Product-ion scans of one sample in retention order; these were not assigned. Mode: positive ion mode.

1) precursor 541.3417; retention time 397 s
mz,intensity
485.2641,100
104.1081,52
541.3398,17
486.2664,12
146.9843,7
86.0985,5
504.3467,5
511.7951,5

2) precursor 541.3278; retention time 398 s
mz,intensity
485.2641,100
104.1080,58
541.3347,20
486.2684,18
511.7914,7
504.3462,6
339.2886,5
105.1110,4
86.0981,4

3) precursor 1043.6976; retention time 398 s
mz,intensity
522.3566,100
1043.7000,51
523.3583,33
104.1082,18
544.3417,10
545.3439,6
524.3682,5
625.4478,5

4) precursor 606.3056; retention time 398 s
mz,intensity
104.1080,100
560.3041,38
504.2754,22
485.2592,18
606.3058,16
486.2610,14
545.3401,14
162.9459,13
445.1982,12
441.2048,8
180.9617,8
501.2236,7
339.2162,6
457.1964,6
544.3380,6
226.9596,6
236.9881,6
475.2127,5
60.0823,5
487.2677,5
509.7453,4
357.2231,4
481.6947,4
373.8690,4
458.2003,4
446.2150,4

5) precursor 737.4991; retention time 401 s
mz,intensity
737.5024,100
184.0757,44
644.0125,5
443.2552,5

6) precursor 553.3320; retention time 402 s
mz,intensity
553.3347,100
184.0721,3
509.2693,2
90.9773,2
171.1020,2
261.3079,2
220.9296,2
290.1522,2
343.9851,1
360.9558,1

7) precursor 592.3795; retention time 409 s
mz,intensity
592.3787,100
184.0759,29
301.1565,10
382.8127,5
460.8591,5
502.3895,5
294.1747,5
250.9655,5

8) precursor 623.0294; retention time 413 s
mz,intensity
623.0322,100
540.0076,75
477.9912,25
558.0137,19
393.9710,16
475.9946,13
541.0081,10
455.9896,10
413.9793,9
331.9555,8
415.9709,6
283.0186,6
289.9416,6
559.0238,5
443.2499,5
341.3148,5
457.9836,5
353.9549,4
602.0244,4
269.9361,4
478.9962,4

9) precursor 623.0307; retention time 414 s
mz,intensity
623.0322,100
540.0062,93
477.9906,26
558.0179,22
393.9713,20
475.9927,15
455.9890,15
541.0082,10
331.9562,8
413.9810,8
415.9719,6
351.9603,5
289.9409,5
457.9802,4
395.9693,4
184.0741,4

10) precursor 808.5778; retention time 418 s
mz,intensity
184.0751,100
806.5573,26
146.9832,26
808.5795,23
626.5108,11
547.3585,11
805.0075,11
546.3458,10
750.5170,9
624.5024,9
625.5165,9
185.0757,9
805.5052,8
747.4876,8
104.1100,8
506.3492,7
86.0977,7
749.5034,7
363.2780,6
748.5069,6
755.9550,5

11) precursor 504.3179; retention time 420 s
mz,intensity
461.2677,100
504.3242,97
462.2665,26
341.3103,17
443.2498,16
463.2725,10
478.3288,6
145.9985,6
382.0612,6
502.3193,6
501.3163,5
176.9929,5
203.1710,5

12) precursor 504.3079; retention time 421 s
mz,intensity
461.2637,100
341.3073,39
462.2641,23
443.2536,13
342.3082,13
477.2316,7
355.2201,7
120.9662,6
195.0028,6
290.8536,6
139.0844,6
305.1129,5

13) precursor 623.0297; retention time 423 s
mz,intensity
623.0322,100
540.0061,78
477.9918,24
558.0165,20
475.9947,19
455.9878,17
621.3964,15
393.9721,12
413.9771,10
415.9739,9
541.0106,7
457.9826,5
351.9630,5
353.9548,5
478.9948,4
331.9515,4
311.9457,4
559.0301,4
414.9760,3
329.9576,3
168.0038,3

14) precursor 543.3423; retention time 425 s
mz,intensity
487.2800,100
104.1080,69
543.3428,20
488.2831,17
513.8081,8
506.3621,7
341.3076,4
514.3099,4

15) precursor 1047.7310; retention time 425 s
mz,intensity
524.3711,100
1047.7327,62
525.3773,35
104.1085,13
546.3564,7
627.4679,6

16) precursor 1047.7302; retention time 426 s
mz,intensity
524.3717,100
1047.7300,50
525.3778,35
104.1074,24
546.3531,9
627.4723,7
526.3814,4

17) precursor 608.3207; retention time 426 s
mz,intensity
104.1085,100
506.2912,45
488.2845,28
487.2829,26
562.3179,18
459.2164,18
547.3550,17
465.2323,15
503.2491,15
563.3294,14
477.2300,13
447.2189,11
546.3604,9
86.1035,8
507.2998,7
146.9838,7
180.9569,7
357.2257,7
105.1129,6
508.2995,6
240.0298,6
341.1199,5
448.2170,5
584.3287,5

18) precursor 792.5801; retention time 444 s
mz,intensity
184.0749,100
788.6014,13
186.0792,10
185.0772,6
789.6076,6
502.3387,5

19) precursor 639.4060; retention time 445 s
mz,intensity
639.4071,100
184.0750,1
133.0856,1
365.2295,1
344.2462,1

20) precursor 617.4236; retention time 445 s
mz,intensity
343.2476,100
513.3425,79
171.1019,58
540.0034,58
257.1757,53
427.2645,28
189.1138,27
344.2517,24
477.9930,24
514.3564,21
239.1627,20
125.0964,19
221.1534,15
475.9956,15
558.0104,12
599.4163,11
600.4158,10
258.1797,10
393.9690,10
172.1048,9
395.9684,8
415.9707,8
409.2635,8
455.9918,8
325.2374,7
143.1100,7
168.0015,7
413.9763,6

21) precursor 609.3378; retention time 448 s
mz,intensity
609.3386,100
607.3261,42
607.3943,6
606.4019,5
606.8947,4
489.9601,4

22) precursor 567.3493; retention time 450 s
mz,intensity
567.3504,100
337.2043,5
481.2807,4
479.3340,4
297.1667,2
365.2361,2
320.9915,2
456.8437,2
361.8461,2
478.3268,2
241.1096,2
341.2056,2
146.9794,2

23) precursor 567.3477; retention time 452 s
mz,intensity
567.3499,100
319.1943,11
337.2030,8
321.2029,8
135.0076,7
485.3743,6
80.9485,6
289.1459,5

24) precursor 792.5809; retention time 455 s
mz,intensity
184.0748,100
185.0787,14
788.6031,11
186.0814,6
789.6083,4

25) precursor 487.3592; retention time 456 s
mz,intensity
487.3593,100
229.1433,19
171.1007,14
69.0711,14
399.2391,9
297.2122,8
153.0912,7
341.2563,7
125.0907,6
443.3263,6
126.0646,6
427.2677,6
337.2032,6
239.1666,6
179.0719,6
300.2982,6

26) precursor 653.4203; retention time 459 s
mz,intensity
653.4253,100
317.1795,6
382.9915,4
335.1945,4
433.1389,4

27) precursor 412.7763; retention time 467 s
mz,intensity
337.2052,100
319.1950,63
345.2142,32
338.2090,20
86.0973,19
363.2229,14
320.1957,13
125.0020,13
163.0155,11
125.0958,10
331.2188,9
339.2226,9
365.2343,8
323.2248,8
340.2255,7
341.2294,6
119.0838,6
342.2406,5
171.1090,4
181.0252,4
321.2036,4
364.2216,4

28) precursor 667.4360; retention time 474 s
mz,intensity
667.4362,100
184.0748,26
416.2536,7
132.9897,7
665.4600,6
471.3327,5
237.1587,5
187.0271,5

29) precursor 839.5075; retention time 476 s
mz,intensity
839.5101,100
184.0739,83
780.5525,29
782.5732,18
836.6081,13
722.4772,12
723.4879,11
185.0771,9
783.5709,9
781.5406,9
835.6074,8
146.9809,8
781.6191,8
809.5844,7
721.4696,7
810.5735,7
233.1053,6
73.0311,5
837.6216,5
533.2650,5

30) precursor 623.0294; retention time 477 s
mz,intensity
623.0309,100
540.0063,74
558.0156,31
477.9874,25
475.9959,12
393.9702,11
415.9738,10
331.9536,9
455.9878,9
354.9431,6
413.9778,5
395.9631,5
541.0021,5
457.9857,4
290.9267,4

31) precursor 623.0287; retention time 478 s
mz,intensity
623.0334,100
540.0053,84
558.0139,29
477.9879,25
475.9931,22
393.9747,17
455.9888,16
541.0135,12
415.9678,8
457.9867,7
413.9752,7
331.9517,6
291.9435,6
478.9962,6
289.9433,5
373.9603,5
353.9541,4
351.9633,4
542.0117,3

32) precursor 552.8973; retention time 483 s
mz,intensity
506.3598,100
337.2075,78
319.1968,40
507.3598,30
320.2021,19
550.6248,15
345.2114,15
478.3232,15
413.2793,14
355.2232,12
412.7785,11
338.2062,11
411.7748,11
502.3317,10
504.3365,10
479.3405,10
505.3473,9
412.3085,8
508.3613,8
447.2889,7
551.2728,7
403.8072,6
364.2286,6
339.2238,5
513.2484,5
419.2487,5

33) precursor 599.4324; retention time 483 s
mz,intensity
337.2061,100
319.1946,95
320.1988,28
338.2065,23
355.2181,9
321.1968,6
339.2136,5

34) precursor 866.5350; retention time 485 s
mz,intensity
808.5823,100
603.5342,60
809.5830,35
806.5699,34
604.5354,29
749.5120,27
810.5908,15
146.9828,15
866.5422,13
807.5904,12
750.5056,11
625.5196,11
864.5167,8
605.5349,7
782.5688,7
623.4982,6
831.4828,6
351.1836,6
780.5503,6
747.4752,6
184.0745,5
503.3413,5
748.5053,5
751.4726,5
506.3242,5
535.3220,5
626.5225,4

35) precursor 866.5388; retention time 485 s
mz,intensity
808.5822,100
603.5325,49
809.5912,43
604.5355,28
807.5649,28
806.5681,27
810.5845,26
866.5475,25
749.5031,14
146.9814,14
605.5487,12
750.5134,9
625.5114,9
864.5375,8
747.4827,8
831.5113,8
863.4840,7
863.5859,7
145.1225,7
781.5478,7
748.4970,6
782.5656,6

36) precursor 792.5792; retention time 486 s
mz,intensity
184.0741,100
185.0772,18
788.6061,14
186.0775,8
789.6134,7

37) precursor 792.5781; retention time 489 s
mz,intensity
184.0744,100
185.0781,14
788.6061,11
186.0793,9
789.6163,6

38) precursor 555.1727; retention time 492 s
mz,intensity
404.1665,100
555.1774,54
405.1690,23
406.1684,5
225.1873,4
362.2356,4
361.2306,4
319.1983,4

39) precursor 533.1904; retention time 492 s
mz,intensity
231.1748,100
382.1833,52
161.0962,30
232.1795,24
175.1125,23
383.1855,17
339.2516,11
136.0238,6
147.0795,6
164.0139,5
162.0977,4
176.1152,4

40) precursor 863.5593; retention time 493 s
mz,intensity
808.5787,100
603.5347,54
809.5760,29
806.5679,27
502.3270,23
749.5047,23
604.5366,22
807.5648,21
184.0733,15
807.6296,13
810.5989,12
860.5162,12
506.3655,10
747.5017,10
555.1767,10
860.5551,9
146.9809,9
601.5291,8
626.5153,8
262.0544,8
861.5692,8
507.3753,7
605.5384,7
782.5709,6
695.5171,6
606.5620,6
341.3089,6
763.4614,6

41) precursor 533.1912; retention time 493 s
mz,intensity
231.1756,100
382.1844,62
161.0972,48
175.1118,33
232.1832,14
339.2498,11
283.1862,11
383.1859,11
162.1018,7

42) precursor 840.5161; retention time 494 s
mz,intensity
184.0748,100
780.5464,21
782.5633,20
838.6313,19
808.5850,12
783.5671,12
781.6288,8
597.4811,8
781.5291,7
840.5287,7
836.6228,7
185.0768,7
577.5260,6
723.4783,5
382.9727,5
722.4747,5
838.5580,5
722.5353,5
598.4961,4
653.5454,4
809.5969,4

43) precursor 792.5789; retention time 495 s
mz,intensity
184.0742,100
185.0776,18
788.6070,11
186.0790,7
789.6105,6

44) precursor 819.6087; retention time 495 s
mz,intensity
184.0733,100
185.0794,16
146.9804,8
759.5322,8
757.4929,7
816.5844,7
817.6204,6
815.5521,5
148.1027,5
677.9503,5
635.5522,4
489.2989,4
763.5692,4

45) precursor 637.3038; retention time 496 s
mz,intensity
581.2422,100
525.1775,38
637.3023,27
582.2435,26
635.4815,24
393.0872,17
394.0914,17
337.0298,15
526.1934,6
353.2262,6
158.0959,6
243.0926,6
634.4710,6
309.2796,6
579.3481,6
239.0439,5

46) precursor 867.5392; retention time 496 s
mz,intensity
867.5442,100
808.5764,91
809.5841,45
749.5046,29
806.5721,28
604.5385,22
810.5905,20
603.5283,13
747.4885,12
625.5190,12
750.5093,10
807.5847,9
753.5768,9
811.5856,8
864.5143,7
782.5630,5
605.5399,5
184.0766,5
506.3541,5
748.4951,4
86.0974,4
782.6053,4
103.0753,4
133.0920,4

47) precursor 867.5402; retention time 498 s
mz,intensity
808.5823,100
867.5424,98
809.5870,51
749.5103,27
806.5604,24
810.5914,15
750.5216,14
603.5314,13
604.5355,12
625.5255,11
807.5643,11
807.6306,11
146.9825,9
753.5834,8
747.4986,8
864.5113,8
626.5300,8
605.5334,7
754.5898,6
824.5387,6
184.0710,6
811.5737,5
147.1043,5
748.5015,5
89.0621,5
502.3342,5
601.5166,4
506.3454,4

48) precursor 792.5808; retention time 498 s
mz,intensity
184.0743,100
788.6099,77
789.6151,45
790.6226,11
185.0774,9
186.0797,8
792.5820,7

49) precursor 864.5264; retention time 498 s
mz,intensity
808.5775,100
809.5818,75
603.5310,58
806.5649,37
749.5099,35
625.5106,27
604.5367,17
747.4966,16
750.5205,15
184.0766,14
861.6061,14
605.5471,13
807.5693,12
862.5218,12
86.0958,10
570.5256,10
860.5249,10
623.5042,10
502.3274,10
810.5900,9
780.5433,9
503.3293,8
753.5868,8
781.5458,8
679.5732,8
203.1655,8
814.5298,7
146.9821,7

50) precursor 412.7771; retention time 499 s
mz,intensity
319.1953,100
337.2057,65
345.2101,13
163.0182,12
338.2053,12
320.2042,11
86.0976,9
363.2210,8
355.2151,7
323.2275,7
339.2177,6
341.1971,6
322.2211,4
124.9997,4

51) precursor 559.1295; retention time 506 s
mz,intensity
559.1295,100
281.1688,3
357.0691,3
355.0771,2
339.2516,2
223.0648,2
283.0453,2
431.2156,2
239.1766,2

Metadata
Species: Homo sapiens
MS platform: maXis
Study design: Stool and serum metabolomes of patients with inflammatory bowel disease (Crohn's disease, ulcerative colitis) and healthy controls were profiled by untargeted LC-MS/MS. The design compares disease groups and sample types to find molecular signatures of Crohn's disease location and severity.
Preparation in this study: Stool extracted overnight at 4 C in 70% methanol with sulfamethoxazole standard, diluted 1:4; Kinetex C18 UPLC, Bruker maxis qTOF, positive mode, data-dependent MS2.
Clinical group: inflammatory bowel disease
Material: blood serum
Title: IBD 200 Human Fecal and Serum Samples 020520
